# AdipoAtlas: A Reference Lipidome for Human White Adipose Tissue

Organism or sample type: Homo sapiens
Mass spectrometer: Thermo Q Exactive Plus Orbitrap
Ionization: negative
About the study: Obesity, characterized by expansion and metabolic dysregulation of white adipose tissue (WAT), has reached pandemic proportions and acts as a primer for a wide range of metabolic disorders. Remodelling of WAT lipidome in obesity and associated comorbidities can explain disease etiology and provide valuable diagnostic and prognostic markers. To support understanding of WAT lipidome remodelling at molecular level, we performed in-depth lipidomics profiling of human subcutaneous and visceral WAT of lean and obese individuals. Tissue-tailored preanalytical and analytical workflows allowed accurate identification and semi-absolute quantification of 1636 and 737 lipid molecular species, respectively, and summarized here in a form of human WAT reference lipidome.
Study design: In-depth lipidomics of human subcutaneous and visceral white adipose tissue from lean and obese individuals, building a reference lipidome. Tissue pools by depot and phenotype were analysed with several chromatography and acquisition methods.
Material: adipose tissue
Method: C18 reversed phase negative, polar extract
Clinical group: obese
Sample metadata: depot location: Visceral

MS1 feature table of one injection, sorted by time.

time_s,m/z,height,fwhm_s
33,620.711,7.1e4,4
33,455.786,6.6e4,5
33,153.912,6.1e4,19
33,541.710,6.1e4,4
33,162.983,5.2e4,7
33,690.693,4.6e4,5
33,475.779,4.3e4,6
33,464.821,4.2e4,4
33,184.007,1.1e6,11
33,476.776,3.8e5,6
33,227.894,3.0e5,21
33,466.816,2.5e5,9
33,404.846,2.1e5,11
33,172.007,1.4e5,19
33,221.025,8.0e4,20
33,376.851,7.5e4,10
33,141.056,4.4e4,7
34,225.897,9.7e5,19
34,197.902,4.5e5,19
34,150.983,2.9e5,21
34,123.902,2.4e5,19
34,521.773,2.3e5,7
34,239.949,1.7e5,20
34,125.899,8.6e4,21
34,223.902,7.4e4,11
34,241.946,6.1e4,20
34,606.733,4.9e4,6
34,315.825,3.9e4,7
34,623.708,3.7e4,4
34,199.899,1.3e5,21
34,618.764,1.2e5,7
34,180.982,8.5e4,20
34,101.024,8.3e4,20
34,466.747,4.9e4,7
34,450.838,4.8e4,7
34,608.735,4.0e4,3
34,137.899,3.8e4,5
35,318.798,1.1e5,10
35,299.824,7.9e4,11
35,589.761,5.1e4,12
35,534.804,1.8e5,13
35,304.909,1.8e5,19
35,316.801,1.6e5,13
35,152.978,9.7e4,21
35,519.778,4.6e4,7
35,226.901,4.1e4,15
36,420.841,8.6e4,16
36,437.814,7.7e4,10
36,406.846,5.1e4,19
36,523.774,4.1e4,11
36,375.843,2.1e5,13
36,198.803,7.2e4,3
36,602.791,5.9e4,16
36,233.927,5.1e4,17
36,456.788,4.3e4,10
36,294.880,3.7e4,20
37,472.833,3.4e5,15
37,443.831,1.5e5,15
37,229.073,6.6e4,17
37,505.801,6.3e4,17
37,470.838,5.8e4,9
37,524.775,4.8e4,18
37,488.807,3.7e4,12
37,258.916,3.2e5,21
38,540.821,8.7e4,17
38,474.833,4.8e4,19
38,318.891,4.2e4,18
38,275.906,4.1e4,19
38,319.889,3.8e4,13
39,198.803,4.8e4,6
40,320.886,5.3e5,20
40,122.894,5.7e4,20
40,462.805,6.6e4,17
40,189.858,5.8e4,19
41,388.874,1.9e5,18
41,112.999,6.3e4,26
41,511.818,4.5e4,14
41,310.857,9.5e4,18
42,670.779,4.2e4,16
42,359.871,3.9e4,18
43,371.901,7.6e4,17
43,130.983,4.2e4,17
43,608.809,3.8e4,15
43,524.849,5.7e4,16
44,187.873,8.7e4,16
44,291.884,5.2e4,18
44,178.949,4.7e4,19
45,215.868,5.2e5,20
45,125.873,2.6e5,19
45,146.961,1.4e5,22
45,222.985,4.4e4,19
45,213.873,4.3e4,12
45,232.764,7.3e5,19
45,217.865,3.4e5,20
45,456.861,1.2e5,17
45,332.660,5.6e4,18
45,346.890,5.2e4,18
46,127.870,1.7e5,19
46,189.871,5.7e4,15
46,198.803,3.7e4,7
